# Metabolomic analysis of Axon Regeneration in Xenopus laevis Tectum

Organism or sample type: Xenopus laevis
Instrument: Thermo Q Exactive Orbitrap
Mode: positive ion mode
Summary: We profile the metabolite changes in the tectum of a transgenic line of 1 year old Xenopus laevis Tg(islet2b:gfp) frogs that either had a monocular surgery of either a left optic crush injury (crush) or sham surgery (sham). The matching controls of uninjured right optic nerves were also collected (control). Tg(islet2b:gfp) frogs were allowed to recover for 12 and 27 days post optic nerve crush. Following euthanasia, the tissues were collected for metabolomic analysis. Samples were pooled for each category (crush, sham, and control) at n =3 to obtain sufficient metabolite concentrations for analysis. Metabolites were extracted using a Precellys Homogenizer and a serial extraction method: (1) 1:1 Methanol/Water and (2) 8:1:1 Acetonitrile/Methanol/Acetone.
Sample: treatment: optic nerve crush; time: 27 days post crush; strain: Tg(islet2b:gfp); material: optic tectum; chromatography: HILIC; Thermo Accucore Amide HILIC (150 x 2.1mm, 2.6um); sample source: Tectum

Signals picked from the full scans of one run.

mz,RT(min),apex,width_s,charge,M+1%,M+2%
239.1482,1.27,1.7e5,4,-,-,-
399.3070,1.27,1.6e5,4,-,-,-
453.2084,1.27,1.6e5,4,-,-,-
173.1070,1.27,1.6e5,4,-,-,-
437.1922,1.27,1.6e5,4,-,-,-
795.5050,1.27,1.6e5,4,1,48,-
795.4840,1.27,1.6e5,4,1,46,-
268.2110,1.27,1.6e5,4,-,-,-
449.3473,1.27,1.5e5,4,-,-,-
576.4083,1.27,1.5e5,4,1,27,-
296.2939,1.27,1.5e5,4,-,-,-
342.1007,1.27,1.5e5,4,-,-,-
399.2496,1.27,1.5e5,4,-,-,-
664.4610,1.27,1.5e5,4,1,37,-
537.3382,1.27,1.5e5,4,-,-,-
807.4481,1.27,1.5e5,4,1,35,-
591.3853,1.27,1.5e5,4,-,-,-
533.3436,1.27,1.5e5,4,1,35,-
851.4740,1.27,1.5e5,4,-,-,-
512.4143,1.27,1.5e5,4,-,-,-
256.1501,1.27,1.5e5,4,-,-,-
438.3777,1.27,1.5e5,4,-,-,-
173.0780,1.27,1.5e5,4,-,-,-
468.3884,1.27,1.5e5,4,-,-,-
519.3280,1.27,1.4e5,4,-,-,-
503.3331,1.27,1.4e5,4,1,35,-
531.3853,1.27,1.4e5,4,-,-,-
751.4584,1.27,1.4e5,4,1,48,-
707.4320,1.27,1.4e5,4,1,54,-
874.5712,1.27,1.4e5,4,1,42,-
542.4247,1.27,1.4e5,4,-,-,-
922.6281,1.27,1.4e5,4,1,38,-
119.0854,1.27,1.4e5,4,-,-,-
440.4085,1.27,1.4e5,4,1,42,-
445.3122,1.27,1.3e5,4,-,-,-
299.1204,1.27,1.3e5,5,-,-,-
786.5188,1.27,1.3e5,4,1,57,-
401.2862,1.27,1.3e5,4,-,-,-
475.3019,1.27,1.3e5,4,-,-,-
454.3725,1.27,1.3e5,4,-,-,-
324.1503,1.27,1.3e5,4,-,-,-
493.3123,1.27,1.3e5,4,-,-,-
394.3516,1.27,1.3e5,4,-,-,-
312.3615,1.27,1.3e5,4,-,-,-
635.4116,1.27,1.3e5,5,-,-,-
132.0030,1.27,1.3e5,4,-,-,-
155.1442,1.27,1.3e5,5,-,-,-
531.3490,1.27,1.3e5,4,-,-,-
371.2757,1.27,1.3e5,4,-,-,-
489.3173,1.27,1.2e5,4,-,-,-
424.3621,1.27,1.2e5,4,-,-,-
830.5448,1.27,1.2e5,4,1,56,-
298.3460,1.27,1.2e5,4,-,-,-
389.1768,1.27,1.2e5,4,-,-,-
371.0912,1.27,1.2e5,4,-,-,-
312.2888,1.27,1.2e5,4,-,-,-
532.3822,1.27,1.2e5,4,1,46,-
326.3772,1.27,1.2e5,4,-,-,-
459.3068,1.27,1.2e5,6,-,-,-
614.4819,1.27,1.2e5,4,-,-,-
240.1799,1.27,1.2e5,4,-,-,-
226.9509,1.27,1.2e5,4,-,-,-
505.3123,1.27,1.1e5,4,-,-,-
943.5570,1.27,1.1e5,5,1,49,-
791.4735,1.27,1.1e5,4,-,-,-
215.1249,1.27,1.1e5,4,-,-,-
686.5033,1.27,1.1e5,4,1,40,-
708.4873,1.27,1.1e5,4,1,38,-
251.1846,1.27,1.1e5,4,-,-,-
219.0945,1.27,1.1e5,6,-,-,-
477.3422,1.27,1.1e5,4,-,-,-
497.2346,1.27,1.1e5,4,-,-,-
729.4166,1.27,1.1e5,4,-,-,-
331.2081,1.27,1.1e5,4,-,-,-
129.1020,1.27,1.1e5,4,-,-,-
348.3250,1.27,1.1e5,4,-,-,-
839.5096,1.27,1.1e5,4,-,-,-
503.3538,1.27,1.1e5,4,-,-,-
122.0963,1.27,1.1e5,4,-,-,-
563.3543,1.27,1.1e5,4,-,-,-
625.3903,1.27,1.1e5,4,-,-,-
140.0679,1.27,1.1e5,4,-,-,-
156.0417,1.27,1.0e5,4,-,-,-
547.3229,1.27,1.0e5,4,-,-,-
340.3927,1.27,1.0e5,4,-,-,-
366.3204,1.27,1.0e5,4,-,-,-
526.3934,1.27,1.0e5,4,-,-,-
747.4481,1.27,1.0e5,4,-,-,-
517.3699,1.27,1.0e5,4,-,-,-
581.3643,1.27,1.0e5,4,-,-,-
895.5005,1.27,1.0e5,4,1,57,-
461.3472,1.27,1.0e5,4,-,-,-
721.5053,1.27,1.0e5,4,1,44,-
509.2861,1.27,1.0e5,4,-,-,-
680.4786,1.27,1.0e5,4,-,-,-
835.4998,1.27,1.0e5,4,-,-,-
484.3827,1.27,1.0e5,4,-,-,-
301.0744,1.27,9.9e4,6,-,-,-
556.4405,1.27,9.8e4,4,-,-,-
663.4066,1.27,9.8e4,4,-,-,-
708.5095,1.27,9.7e4,5,-,-,-
918.5968,1.27,9.6e4,4,1,55,-
939.5266,1.27,9.6e4,4,-,-,-
703.4222,1.27,9.6e4,4,-,-,-
169.1331,1.27,9.5e4,4,-,-,-
549.3385,1.27,9.5e4,4,-,-,-
220.0792,1.27,9.5e4,5,-,-,-
818.5815,1.27,9.5e4,4,-,-,-
983.5523,1.27,9.5e4,4,-,-,-
962.6221,1.27,9.4e4,4,1,47,-
862.6077,1.27,9.3e4,4,1,72,-
489.3381,1.27,9.3e4,4,-,-,-
461.2858,1.27,9.3e4,4,-,-,-
231.1267,1.27,9.3e4,4,-,-,-
586.4508,1.27,9.3e4,4,-,-,-
410.3464,1.27,9.3e4,4,-,-,-
541.2605,1.27,9.3e4,4,-,-,-
763.4221,1.27,9.2e4,4,-,-,-
516.2932,1.27,9.1e4,5,-,-,-
193.1332,1.27,9.1e4,4,-,-,-
773.4429,1.27,9.0e4,5,-,-,-
619.3808,1.27,9.0e4,7,-,-,-
520.3312,1.27,8.8e4,4,-,-,-
313.1975,1.27,8.6e4,4,-,-,-
91.0545,1.27,8.6e4,3,-,-,-
380.3358,1.27,8.6e4,4,-,-,-
528.4090,1.27,8.6e4,4,-,-,-
879.5258,1.27,8.5e4,4,-,-,-
440.3569,1.27,8.5e4,4,-,-,-
547.3801,1.27,8.5e4,4,-,-,-
600.4665,1.27,8.5e4,4,-,-,-
577.3699,1.27,8.5e4,4,-,-,-
752.4823,1.27,8.5e4,4,-,-,-
752.5126,1.27,8.4e4,4,-,-,-
575.4112,1.27,8.2e4,4,-,-,-
127.1229,1.27,8.1e4,4,-,-,-
330.3145,1.27,8.0e4,4,-,-,-
328.2320,1.27,7.9e4,4,-,-,-
308.2423,1.27,7.8e4,4,-,-,-
883.5357,1.27,7.8e4,6,-,-,-
314.3043,1.27,7.8e4,4,-,-,-
477.2291,1.27,7.6e4,7,-,-,-
196.2054,1.27,7.6e4,4,-,-,-
735.4841,1.27,7.6e4,4,-,-,-
487.3229,1.27,7.6e4,6,-,-,-
564.3574,1.27,7.6e4,4,-,-,-
242.9247,1.27,7.6e4,4,-,-,-
114.1277,1.27,7.5e4,4,-,-,-
396.3309,1.27,7.5e4,4,-,-,-
188.1641,1.27,7.5e4,6,-,-,-
644.4933,1.27,7.4e4,4,-,-,-
158.1536,1.27,7.4e4,4,-,-,-
352.3048,1.27,7.3e4,4,-,-,-
318.2783,1.27,7.3e4,4,-,-,-
150.1274,1.27,7.3e4,4,-,-,-
642.4767,1.27,7.3e4,4,-,-,-
927.5628,1.27,7.1e4,7,-,-,-
431.2756,1.27,7.1e4,4,-,-,-
883.5570,1.27,7.1e4,4,-,-,-
387.0860,1.27,7.1e4,8,-,-,-
659.3961,1.27,7.0e4,4,-,-,-
318.2913,1.27,6.9e4,5,-,-,-
598.4506,1.27,6.9e4,4,-,-,-
445.2915,1.27,6.9e4,6,-,-,-
719.3960,1.27,6.7e4,5,-,-,-
449.2860,1.27,6.7e4,6,-,-,-
121.0162,1.27,6.7e4,4,-,-,-
698.4665,1.27,6.7e4,4,-,-,-
160.1328,1.27,6.6e4,4,-,-,-
385.2915,1.27,6.6e4,4,-,-,-
130.1588,1.27,6.6e4,4,-,-,-
289.1404,1.27,6.6e4,4,-,-,-
867.5230,1.27,6.6e4,6,-,-,-
357.2599,1.27,6.6e4,6,-,-,-
352.1813,1.27,6.5e4,5,-,-,-
593.3646,1.27,6.5e4,4,-,-,-
658.5084,1.27,6.4e4,4,-,-,-
572.4350,1.27,6.4e4,4,-,-,-
417.2603,1.27,6.4e4,6,-,-,-
342.3357,1.27,6.4e4,5,-,-,-
679.4362,1.27,6.4e4,6,-,-,-
270.2784,1.27,6.3e4,4,-,-,-
669.4160,1.27,6.3e4,4,-,-,-
354.4082,1.27,6.3e4,6,-,-,-
224.1751,1.27,6.3e4,4,-,-,-
174.1485,1.27,6.2e4,9,-,-,-
713.4424,1.27,6.2e4,4,-,-,-
104.1052,1.27,6.2e4,8,-,-,-
433.2031,1.27,6.1e4,4,-,-,-
468.4398,1.27,6.1e4,4,-,-,-
814.5506,1.27,5.9e4,4,-,-,-
302.2836,1.27,5.9e4,7,-,-,-
858.5761,1.27,5.9e4,6,-,-,-
758.5602,1.27,5.9e4,4,-,-,-
87.0921,1.27,5.9e4,4,-,-,-
540.4246,1.27,5.8e4,6,-,-,-
647.4321,1.27,5.8e4,4,-,-,-
779.4895,1.27,5.7e4,6,-,-,-
802.5867,1.27,5.7e4,4,-,-,-
823.5359,1.27,5.7e4,4,-,-,-
182.1899,1.27,5.7e4,4,-,-,-
714.5344,1.27,5.7e4,4,-,-,-
987.5837,1.27,5.6e4,4,-,-,-
670.5084,1.27,5.6e4,5,-,-,-
236.0529,1.27,5.6e4,3,-,-,-
906.6328,1.27,5.6e4,4,-,-,-
113.1057,1.27,5.6e4,5,-,-,-
155.1539,1.27,5.5e4,5,-,-,-
108.0809,1.27,5.4e4,9,-,-,-
366.2911,1.27,5.4e4,5,-,-,-
425.2858,1.27,5.4e4,6,-,-,-
481.2605,1.27,5.4e4,4,-,-,-
846.6119,1.27,5.4e4,4,-,-,-
117.1023,1.27,5.3e4,4,-,-,-
214.2160,1.27,5.3e4,8,-,-,-
966.6546,1.27,5.3e4,4,-,-,-
482.3674,1.27,5.3e4,5,-,-,-
608.3837,1.27,5.2e4,5,-,-,-
158.9638,1.27,5.1e4,6,-,-,-
164.0397,1.27,5.1e4,9,-,-,-
144.1379,1.27,5.1e4,6,-,-,-
495.0891,1.27,5.0e4,8,-,-,-
376.3562,1.27,5.0e4,5,-,-,-
83.0608,1.32,3.4e5,4,1,5,-
167.1538,1.36,2.1e5,6,-,-,-
409.1820,1.56,4.3e5,4,1,17,7
497.2341,1.56,3.9e5,4,-,-,-
344.2267,1.56,3.8e5,4,1,16,-
393.2080,1.56,3.7e5,4,-,-,-
205.0788,1.56,3.3e5,4,1,11,6
304.2988,1.56,3.0e5,4,1,23,-
305.1560,1.56,3.0e5,4,1,13,-
349.1820,1.56,2.8e5,4,1,13,-
111.0917,1.56,2.8e5,4,-,-,-
279.0924,1.56,2.8e5,4,1,18,-
365.1560,1.56,2.8e5,4,1,13,-
88.1124,1.56,2.7e5,4,1,5,-
261.1300,1.56,2.6e5,4,1,10,-
146.1171,1.56,2.5e5,4,1,7,-
79.9901,1.56,2.5e5,4,-,-,-
300.2006,1.56,2.4e5,4,1,11,-
198.0971,1.56,2.3e5,4,-,-,-
217.1040,1.56,2.1e5,4,-,-,-
298.3094,1.56,1.8e5,4,1,19,-
133.0757,1.56,1.8e5,4,-,-,-
263.0880,1.56,1.7e5,4,1,18,-
273.1662,1.56,1.7e5,4,1,13,-
256.1745,1.56,1.7e5,4,-,-,-
321.1299,1.56,1.6e5,4,1,16,-
521.2551,1.56,1.6e5,4,1,25,-
132.1016,1.56,1.5e5,4,-,-,-
346.3092,1.56,1.4e5,4,1,24,-
516.3001,1.56,1.4e5,4,1,19,-
337.1452,1.56,1.3e5,4,1,18,-
277.1039,1.56,1.3e5,4,-,-,-
256.2990,1.56,1.2e5,4,1,15,-
118.0862,1.56,1.1e5,4,-,-,-
282.3145,1.56,1.1e5,4,1,19,-
168.1126,1.56,1.0e5,4,-,-,-
477.2290,1.56,1.0e5,4,1,19,-
581.2550,1.56,1.0e5,4,1,25,-
537.2290,1.56,8.9e4,4,-,-,-
118.1226,1.56,8.5e4,4,-,-,-
300.3250,1.56,8.5e4,4,1,22,-
212.1485,1.56,7.8e4,4,-,-,-
203.1748,1.56,7.4e4,4,-,-,-
472.2737,1.56,7.2e4,4,1,20,22
277.1131,1.56,7.1e4,4,1,19,-
141.1018,1.56,6.9e4,4,-,-,-
767.4529,1.56,6.8e4,4,1,32,-
368.4238,1.56,6.5e4,4,1,30,-
374.3404,1.56,6.2e4,4,-,-,-
440.4083,1.56,6.2e4,4,1,31,-
393.2845,1.56,6.1e4,4,-,-,-
348.3248,1.56,6.1e4,4,-,-,-
141.1382,1.56,6.1e4,4,-,-,-
344.2109,1.56,6.0e4,4,-,-,-
215.1248,1.56,6.0e4,4,-,-,-
723.4268,1.56,5.9e4,4,1,47,-
139.1226,1.56,5.9e4,4,-,-,-
233.0778,1.56,5.8e4,4,-,-,-
116.1069,1.56,5.8e4,4,-,-,-
180.0585,1.56,5.6e4,4,-,-,-
312.3613,1.56,5.5e4,4,-,-,-
679.4008,1.56,5.5e4,4,1,32,-
641.3640,1.56,5.5e4,4,1,26,-
298.3458,1.56,5.2e4,4,-,-,-
811.4789,1.56,5.2e4,4,1,36,-
421.3158,1.56,5.2e4,4,-,-,-
597.3380,1.56,5.2e4,4,1,34,-
391.1920,1.56,5.2e4,4,-,-,-
635.3746,1.56,5.1e4,4,-,-,-
460.2675,1.56,5.0e4,4,-,-,-
340.3926,1.56,5.0e4,4,-,-,-
79.9902,1.70,3.5e5,5,-,-,-
97.0764,1.70,2.3e5,4,-,-,-
95.0608,1.70,1.3e5,4,-,-,-
100.1124,1.70,1.2e5,4,-,-,-
81.0453,1.70,7.5e4,5,-,-,-
85.0765,1.70,6.8e4,4,-,-,-
123.0791,1.70,6.8e4,4,-,-,-
277.1044,1.72,4.6e5,4,1,16,-
581.2559,1.72,4.6e5,4,1,27,-
609.3080,1.72,4.1e5,4,1,30,-
118.1227,1.72,3.7e5,4,-,-,-
521.2558,1.72,3.6e5,4,1,23,-
516.3007,1.72,3.5e5,4,1,20,-
277.1135,1.72,3.5e5,4,1,24,-
141.1020,1.72,3.4e5,4,-,-,-
153.1384,1.72,3.2e5,4,-,-,-
139.1228,1.72,3.2e5,4,-,-,-
203.1751,1.72,3.1e5,4,-,-,-
116.1071,1.72,3.1e5,4,-,-,-
648.3786,1.72,3.0e5,4,1,33,-
272.1851,1.72,2.9e5,4,1,19,-
141.1384,1.72,2.8e5,4,-,-,-
233.0782,1.72,2.7e5,4,-,-,-
537.2298,1.72,2.5e5,4,1,17,-
180.0587,1.72,2.4e5,3,-,-,-
182.1286,1.72,2.3e5,4,-,-,-
215.1251,1.72,2.3e5,4,-,-,-
669.3079,1.72,2.3e5,4,1,28,-
195.1225,1.72,2.2e5,4,-,-,-
212.1489,1.72,2.2e5,4,-,-,-
368.4243,1.72,2.2e5,4,1,31,-
348.3254,1.72,2.1e5,4,1,18,-
282.1905,1.72,2.1e5,4,-,-,-
597.3388,1.72,2.1e5,4,1,34,-
296.2943,1.72,2.1e5,4,-,-,-
477.2297,1.72,2.0e5,4,1,21,-
393.2851,1.72,2.0e5,4,1,18,-
641.3650,1.72,2.0e5,4,1,33,-
324.1505,1.72,2.0e5,4,1,30,-
312.3618,1.72,1.9e5,4,1,18,-
182.1901,1.72,1.9e5,4,-,-,-
303.1199,1.72,1.9e5,4,-,-,-
288.2891,1.72,1.9e5,4,-,-,-
169.1333,1.72,1.9e5,4,-,-,-
313.1979,1.72,1.8e5,4,-,-,-
239.1485,1.72,1.8e5,4,-,-,-
488.3575,1.72,1.8e5,4,1,20,-
352.1818,1.72,1.8e5,4,1,23,-
723.4278,1.72,1.8e5,4,1,32,-
328.2323,1.72,1.8e5,4,-,-,-
374.3409,1.72,1.8e5,4,1,25,-
576.4091,1.72,1.7e5,4,1,31,-
391.1926,1.72,1.7e5,4,1,26,-
702.4984,1.72,1.7e5,4,1,32,-
331.2084,1.72,1.7e5,4,-,-,-
193.1333,1.72,1.6e5,4,-,-,-
156.0419,1.72,1.6e5,4,-,-,-
298.3462,1.72,1.6e5,4,-,-,-
620.4353,1.72,1.6e5,5,1,31,-
653.3338,1.72,1.6e5,4,1,30,-
140.0680,1.72,1.6e5,4,-,-,-
553.3126,1.72,1.6e5,4,1,36,-
685.3911,1.72,1.5e5,4,1,40,-
679.4018,1.72,1.5e5,4,1,42,-
251.1849,1.72,1.5e5,4,-,-,-
421.3163,1.72,1.5e5,4,-,-,-
127.1230,1.72,1.5e5,4,-,-,-
811.4803,1.72,1.5e5,4,1,38,-
344.2116,1.72,1.5e5,4,1,28,-
532.3830,1.72,1.5e5,4,1,37,-
119.1180,1.72,1.4e5,4,-,-,-
460.3105,1.72,1.4e5,4,-,-,-
635.3756,1.72,1.4e5,3,1,38,-
196.2056,1.72,1.4e5,4,-,-,-
155.1443,1.72,1.4e5,4,-,-,-
472.2743,1.72,1.4e5,4,-,-,-
767.4541,1.72,1.4e5,4,1,44,-
228.2682,1.72,1.4e5,4,-,-,-
226.9511,1.72,1.4e5,4,-,-,-
132.0031,1.72,1.4e5,4,-,-,-
129.1022,1.72,1.3e5,4,-,-,-
240.1801,1.72,1.3e5,4,-,-,-
160.1330,1.72,1.3e5,4,-,-,-
371.0916,1.72,1.3e5,4,-,-,-
504.3367,1.72,1.3e5,4,-,-,-
790.5508,1.72,1.3e5,4,1,39,-
270.3150,1.72,1.3e5,4,-,-,-
440.4089,1.72,1.3e5,4,-,-,-
398.2406,1.72,1.2e5,4,-,-,-
664.4615,1.72,1.2e5,5,1,36,-
509.2866,1.72,1.2e5,4,-,-,-
312.2890,1.72,1.2e5,4,-,-,-
318.2786,1.72,1.2e5,4,-,-,-
330.3149,1.72,1.2e5,4,-,-,-
855.5061,1.72,1.2e5,4,-,-,-
301.0747,1.72,1.2e5,6,-,-,-
479.3582,1.72,1.2e5,4,1,37,-
416.2845,1.72,1.2e5,4,-,-,-
746.5243,1.72,1.1e5,4,1,41,-
614.4460,1.72,1.1e5,4,-,-,-
308.2426,1.72,1.1e5,4,-,-,-
658.4722,1.72,1.1e5,4,1,43,-
340.3931,1.72,1.1e5,4,-,-,-
389.1769,1.72,1.1e5,4,-,-,-
330.2267,1.72,1.1e5,4,-,-,-
414.2145,1.72,1.1e5,4,-,-,-
